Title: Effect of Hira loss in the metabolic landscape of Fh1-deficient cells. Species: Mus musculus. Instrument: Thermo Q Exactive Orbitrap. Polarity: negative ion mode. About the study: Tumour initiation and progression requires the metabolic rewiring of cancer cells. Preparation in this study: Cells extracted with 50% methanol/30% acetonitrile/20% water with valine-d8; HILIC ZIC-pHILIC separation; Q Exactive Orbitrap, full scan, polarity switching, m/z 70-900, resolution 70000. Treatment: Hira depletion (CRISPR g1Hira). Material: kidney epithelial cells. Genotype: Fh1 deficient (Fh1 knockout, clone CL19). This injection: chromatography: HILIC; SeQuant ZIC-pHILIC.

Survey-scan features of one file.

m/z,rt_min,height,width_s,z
129.039,3.02,1.1e6,14,-
190.072,3.11,2.8e6,9,1
166.018,3.13,6.1e6,9,1
157.124,3.13,2.2e6,36,-
101.061,3.15,2.4e6,16,-
89.024,3.21,2.0e7,12,-
129.039,3.21,1.8e6,12,1
160.062,3.25,1.2e6,12,1
82.954,3.27,1.4e6,7,-
89.024,3.31,5.0e7,6,-
89.024,3.41,8.9e7,5,1
187.042,3.41,3.1e7,9,1
186.046,3.41,7.7e6,9,1
302.001,3.42,2.2e6,49,-
146.046,3.42,1.4e6,12,-
221.013,3.44,2.3e6,6,-
270.976,3.44,1.3e6,12,-
93.035,3.44,1.1e6,8,-
89.025,3.46,8.0e7,12,1
164.072,3.46,4.4e7,9,1
170.997,3.48,2.6e6,32,-
130.088,3.48,1.8e6,12,-
338.038,3.48,1.7e6,9,1
139.007,3.50,2.2e6,50,-
135.067,3.52,1.6e6,6,-
140.072,3.52,1.3e6,73,1
146.046,3.58,2.6e6,17,1
115.077,3.64,2.7e6,9,-
91.022,3.64,1.9e6,19,-
94.981,3.70,3.3e6,34,-
93.035,3.71,1.1e6,7,-
101.061,3.77,2.5e6,28,-
146.966,3.83,1.1e6,10,-
131.091,3.87,2.4e6,8,-
130.087,3.97,4.7e7,14,1
217.083,4.00,5.7e6,15,1
93.035,4.02,1.1e6,32,-
128.036,4.04,1.9e8,15,1
302.001,4.04,3.4e6,18,-
257.079,4.04,2.4e6,12,1
339.124,4.04,1.3e6,20,-
89.024,4.06,2.3e6,63,-
157.124,4.06,2.3e6,39,-
176.057,4.06,1.2e6,16,1
101.061,4.08,2.5e6,14,-
91.022,4.08,2.0e6,168,-
155.010,4.08,1.7e6,15,-
111.020,4.08,1.4e6,13,1
128.031,4.08,1.1e6,15,-
129.092,4.08,1.0e6,25,-
101.061,4.31,2.4e6,8,-
131.091,4.33,2.8e6,15,1
187.073,4.35,2.0e6,17,1
115.004,4.37,3.7e6,16,1
146.046,4.39,1.7e7,23,1
93.035,4.39,1.1e6,16,-
87.045,4.43,1.1e6,131,-
124.992,4.53,1.4e6,15,-
189.041,4.53,1.1e6,20,1
148.044,4.56,1.6e7,14,1
166.055,4.56,1.2e7,253,-
129.092,4.56,1.1e6,9,-
322.010,4.58,3.1e6,15,-
139.007,4.62,2.7e6,128,1
101.061,4.66,2.5e6,21,-
170.997,4.70,2.9e6,136,-
203.083,4.88,8.0e6,15,1
157.026,5.05,1.8e6,26,1
94.981,5.19,3.1e6,156,-
151.026,5.19,2.7e6,18,1
116.072,5.60,2.1e7,20,1
172.958,5.62,2.3e6,67,-
101.061,5.64,2.4e6,17,-
124.122,5.66,9.9e6,20,1
93.035,5.73,1.1e6,21,-
151.061,5.91,2.9e6,16,1
101.061,5.93,2.4e6,22,-
93.035,5.99,1.1e6,22,-
114.056,6.10,2.5e6,20,1
78.919,6.10,1.4e6,7,-
80.917,6.14,2.0e6,8,-
101.061,6.22,2.3e6,11,-
135.030,6.24,1.1e6,9,-
87.045,6.28,1.1e6,84,-
140.920,6.34,1.1e6,6,-
80.917,6.36,3.4e6,25,-
78.919,6.36,3.0e6,32,-
254.883,6.42,2.9e6,30,-
252.885,6.42,2.8e6,30,-
143.108,6.53,1.9e6,138,-
93.035,6.57,1.1e6,9,-
258.983,6.63,3.4e6,15,1
96.970,6.67,7.7e6,9,-
132.868,6.67,1.3e6,12,-
98.967,6.73,3.3e6,9,-
89.024,6.73,1.7e6,8,-
91.022,6.75,1.6e6,37,-
135.030,6.75,1.4e6,36,1
132.868,6.78,1.4e6,27,-
96.970,6.80,1.1e7,9,-
367.106,6.82,8.4e6,15,1
366.110,6.82,2.3e6,15,-
215.033,6.84,8.2e7,22,1
179.056,6.84,3.6e6,22,1
89.024,6.90,2.2e6,10,-
218.033,6.90,2.0e6,22,1
361.008,6.96,2.9e6,23,1
89.024,6.96,2.1e6,5,-
139.007,6.96,1.9e6,29,-
101.061,6.96,1.6e6,6,-
98.967,6.98,5.1e6,15,-
283.030,6.98,4.9e6,24,1
319.007,6.98,2.7e6,22,1
282.034,6.98,1.2e6,25,-
166.055,7.02,4.0e6,14,-
139.007,7.02,2.2e6,13,-
101.061,7.02,1.6e6,6,-
181.070,7.03,1.1e6,27,-
96.970,7.07,1.6e7,9,-
208.935,7.07,1.4e7,22,1
98.967,7.07,5.8e6,12,-
417.181,7.07,1.3e6,38,-
209.935,7.07,1.3e6,23,1
180.067,7.09,1.1e7,25,-
286.913,7.09,2.8e6,23,-
288.910,7.09,1.2e6,22,-
92.928,7.09,1.1e6,10,-
246.058,7.11,1.3e7,68,1
330.920,7.11,1.4e6,26,-
232.925,7.11,1.1e6,29,-
129.033,7.13,1.4e6,6,-
169.099,7.15,3.7e6,22,1
196.065,7.15,1.6e6,65,1
92.928,7.15,1.3e6,3,-
312.909,7.19,1.8e6,24,1
92.928,7.21,1.3e6,17,-
96.970,7.23,1.7e7,12,-
119.035,7.23,1.2e6,6,-
198.955,7.23,1.1e6,28,-
98.967,7.27,6.7e6,5,-
157.037,7.29,4.1e6,14,1
98.967,7.33,6.2e6,5,-
105.019,7.33,1.1e6,9,-
96.970,7.44,2.0e7,9,-
89.024,7.44,2.2e6,39,-
135.030,7.48,1.6e6,38,-
105.019,7.52,2.6e6,7,-
117.019,7.52,2.0e6,16,-
128.036,7.56,1.2e7,14,-
285.046,7.56,3.5e6,23,1
135.030,7.56,1.6e6,15,1
96.970,7.58,2.2e7,3,-
96.970,7.62,2.3e7,13,-
181.072,7.62,8.1e6,20,1
217.049,7.63,5.9e7,21,1
130.036,7.65,1.2e6,17,-
146.046,7.65,1.1e6,8,-
89.024,7.69,1.9e6,6,-
98.967,7.71,8.9e6,26,-
160.062,7.71,1.5e6,19,-
96.970,7.77,2.5e7,7,-
158.082,7.77,1.7e6,31,1
88.004,7.77,1.1e6,19,-
117.019,7.79,2.9e6,14,1
105.019,7.83,4.7e6,20,-
132.049,7.83,1.0e6,27,-
88.004,7.85,1.2e6,5,-
129.033,7.87,3.4e7,27,1
133.052,7.87,2.8e7,26,-
128.036,7.87,2.1e7,21,1
119.035,7.87,6.3e6,32,1
117.019,7.87,3.3e6,8,-
183.083,7.87,3.0e6,29,-
192.067,7.87,2.6e6,27,1
146.046,7.87,1.5e6,15,-
116.035,7.87,1.4e6,35,-
143.035,7.87,1.2e6,82,-
102.020,7.87,1.1e6,13,-
96.970,7.89,2.6e7,9,1
94.981,7.89,1.3e6,15,-
285.046,7.91,5.5e6,6,1
284.050,7.91,1.3e6,6,-
92.928,7.91,1.2e6,13,-
208.935,7.92,1.0e7,5,-
210.932,7.92,4.0e6,5,-
286.913,7.92,2.2e6,5,-
132.868,7.94,1.4e6,13,-
136.892,7.94,1.2e6,6,-
134.895,7.96,3.8e6,6,-
371.137,7.96,2.9e6,8,1
169.834,7.96,1.1e6,8,-
75.009,7.96,1.1e6,27,-
167.021,8.06,3.6e6,9,1
101.061,8.08,2.4e6,14,-
115.077,8.16,2.6e6,66,-
166.055,8.18,1.4e7,67,1
101.061,8.18,2.3e6,13,-
157.124,8.18,2.1e6,48,-
143.108,8.18,2.0e6,104,-
171.139,8.18,1.6e6,534,-
96.970,8.27,1.7e6,6,-
245.044,8.35,1.7e7,10,1
96.970,8.37,1.6e6,5,-
215.033,8.39,3.3e7,41,1
134.895,8.39,1.7e6,6,-
96.970,8.43,1.5e6,25,-
118.051,8.45,1.7e6,6,-
89.024,8.49,4.0e6,38,1
349.162,8.49,1.8e6,39,1
359.120,8.49,1.3e6,21,1
179.056,8.51,4.1e6,42,1
113.025,8.51,1.7e6,32,-
119.035,8.51,1.4e6,57,-
361.008,8.53,1.4e6,32,1
94.981,8.58,3.0e6,43,-
170.997,8.60,3.5e6,64,-
139.007,8.64,4.5e6,42,-
258.983,8.64,1.1e6,45,-
369.122,8.66,2.8e6,41,1
118.051,8.68,7.7e7,15,1
298.115,8.68,5.2e7,15,1
367.106,8.68,2.5e7,24,1
306.101,8.68,4.6e6,12,1
94.981,8.68,2.9e6,22,-
242.052,8.68,1.7e6,36,-
184.062,8.68,1.3e6,110,-
260.981,8.68,1.1e6,45,-
305.104,8.68,1.1e6,12,-
157.124,8.70,2.1e6,58,-
72.009,8.70,1.3e6,10,-
129.092,8.72,1.1e6,87,-
131.046,8.76,1.2e6,15,1
195.051,8.77,7.3e6,18,-
366.110,8.77,6.5e6,24,-
547.170,8.77,2.7e6,20,1
101.061,8.77,2.4e6,31,-
89.024,8.79,3.9e6,9,-
383.101,8.79,1.1e6,18,1
171.007,8.81,4.2e6,15,-
91.022,8.83,1.9e6,9,-
101.024,8.85,1.3e6,53,-
93.035,8.87,1.1e6,65,-
304.071,8.93,5.5e6,17,1
130.051,8.99,1.6e6,15,1
124.002,8.99,1.4e6,7,-
124.011,8.99,1.3e6,14,1
249.023,9.01,1.0e7,10,1
125.011,9.01,4.4e6,15,-
124.008,9.02,2.1e8,15,1
125.007,9.02,1.6e6,15,-
88.040,9.04,1.1e7,6,-
335.096,9.04,2.1e6,16,1
215.033,9.06,1.3e7,5,1
305.046,9.06,1.8e6,52,-
96.970,9.06,1.2e6,7,-
381.111,9.08,6.5e6,13,1
88.040,9.10,1.4e7,5,1
94.981,9.10,3.1e6,10,-
130.062,9.10,2.2e6,12,1
140.072,9.14,3.1e6,118,1
387.166,9.16,1.3e6,10,1
318.097,9.18,4.3e7,14,1
219.176,9.18,1.4e7,940,-
226.049,9.18,1.6e6,14,1
171.007,9.20,4.1e7,14,1
256.096,9.20,5.8e6,14,1
197.022,9.20,5.0e6,14,1
302.102,9.20,1.7e6,13,1
428.110,9.20,1.5e6,10,1
96.970,9.20,1.1e6,10,-
242.081,9.22,1.4e6,15,-
94.981,9.24,3.7e6,10,-
299.102,9.24,2.8e6,13,1
220.179,9.25,2.3e6,940,-
91.022,9.29,1.9e6,58,-
154.062,9.31,1.9e7,26,1
115.077,9.35,2.6e6,25,-
108.013,9.41,4.0e6,12,1
281.978,9.45,4.3e6,12,-
139.007,9.45,2.5e6,14,-
94.981,9.55,4.3e6,27,-
139.007,9.55,2.6e6,5,-
172.958,9.55,2.0e6,12,-
166.055,9.56,1.4e7,76,-
231.099,9.56,1.5e6,14,1
121.030,9.56,1.1e6,169,-
147.030,9.60,1.4e6,69,-
127.051,9.62,2.4e6,3,-
101.061,9.64,2.3e6,6,-
235.171,9.68,1.9e6,940,-
101.061,9.72,2.2e6,8,-
212.075,9.74,2.1e6,940,-
145.062,9.76,3.7e8,13,1
146.065,9.76,2.0e7,13,1
127.052,9.76,1.8e7,13,1
128.036,9.76,9.0e6,11,1
291.132,9.76,4.8e6,14,1
356.151,9.76,4.2e6,15,-
313.114,9.76,3.6e6,15,-
157.124,9.76,2.2e6,10,-
167.044,9.76,1.5e6,14,-
94.981,9.78,3.5e6,6,-
146.059,9.78,2.8e6,13,-
125.036,9.78,1.9e6,11,1
93.035,9.80,1.1e6,61,-
147.030,9.87,1.7e6,21,-
131.046,9.89,7.7e6,10,1
157.124,9.89,2.1e6,7,1
115.077,9.91,2.8e6,68,-
319.028,9.93,4.1e6,20,1
88.040,9.93,1.7e6,16,1
104.035,10.07,2.6e6,3,-
172.958,10.08,2.5e6,12,-
118.051,10.08,1.6e6,19,1
74.025,10.08,1.3e6,5,-
139.007,10.10,4.4e6,30,-
94.981,10.12,4.8e6,105,-
249.056,10.12,1.5e6,12,1
195.051,10.14,2.6e6,28,1
105.039,10.14,1.5e6,5,-
170.997,10.16,4.7e6,27,1
238.109,10.16,1.2e6,80,1
173.046,10.16,1.1e6,82,1
215.057,10.16,1.1e6,150,1
154.062,10.18,6.7e6,16,-
74.025,10.18,4.1e6,8,1
140.072,10.18,3.6e6,51,1
124.008,10.18,3.2e6,5,-
215.033,10.18,2.7e6,5,-
208.935,10.18,1.6e6,13,-
284.099,10.18,1.1e6,6,-
104.035,10.20,5.8e7,8,1
72.009,10.20,1.3e6,7,-
278.001,10.22,8.8e6,12,-
157.051,10.22,1.5e6,99,1
101.061,10.26,2.3e6,31,-
93.035,10.28,1.1e6,22,-
74.025,10.34,1.1e6,9,-
101.061,10.35,2.2e6,10,-
157.124,10.35,2.0e6,29,-
346.057,10.35,1.7e6,15,1
306.070,10.35,1.6e6,17,-
152.535,10.37,1.3e6,6,-
214.049,10.39,1.5e7,12,1
521.134,10.39,1.9e6,10,1
613.162,10.39,1.6e6,17,-
306.077,10.41,1.2e8,23,1
102.056,10.41,1.7e6,8,-
128.036,10.43,5.4e6,7,-
662.104,10.43,3.1e6,20,1
540.055,10.45,1.2e6,20,1
93.035,10.47,1.1e6,34,-
87.045,10.47,1.1e6,30,-
146.046,10.49,7.3e7,10,1
102.056,10.49,2.5e6,8,1
91.022,10.53,1.9e6,36,-
101.061,10.57,2.4e6,24,-
231.063,10.62,1.9e7,10,1
302.100,10.68,2.4e6,10,1
261.073,10.70,2.6e7,9,1
304.116,10.72,1.1e6,10,1
115.077,10.78,2.6e6,40,-
96.970,10.80,4.8e6,8,-
101.061,10.80,2.2e6,8,-
121.030,10.82,1.0e6,9,-
132.030,10.84,3.5e7,13,1
273.039,10.84,1.6e6,10,1
96.970,10.91,1.2e7,8,-
78.959,10.91,1.6e6,6,-
225.065,10.91,1.2e6,19,-
244.060,10.93,1.3e7,22,1
122.985,10.93,1.3e6,22,-
168.043,10.93,1.2e6,23,-
152.012,10.95,1.1e6,19,1
96.970,10.97,1.3e7,20,-
182.059,10.97,9.2e6,21,1
78.959,10.97,1.5e6,9,-
243.099,10.99,1.4e6,12,1
93.035,11.01,1.1e6,36,-
217.083,11.05,1.4e6,9,1
247.094,11.13,1.2e6,10,1
382.101,11.14,2.5e6,7,1
112.041,11.14,1.7e6,12,1
154.062,11.14,1.2e6,18,1
121.030,11.14,1.1e6,129,-
101.061,11.16,2.3e6,20,-
91.022,11.16,2.1e6,74,-
145.062,11.16,1.9e6,16,1
215.033,11.18,6.7e6,12,1
179.056,11.20,7.8e7,10,1
367.106,11.20,3.8e7,9,1
366.110,11.20,9.7e6,9,-
359.120,11.20,8.8e6,7,1
283.030,11.20,4.9e6,10,1
161.046,11.20,4.3e6,29,1
277.034,11.20,2.7e6,8,1
157.124,11.20,2.2e6,117,-
547.170,11.20,1.8e6,8,1
222.062,11.20,1.6e6,10,1
282.034,11.20,1.1e6,10,-
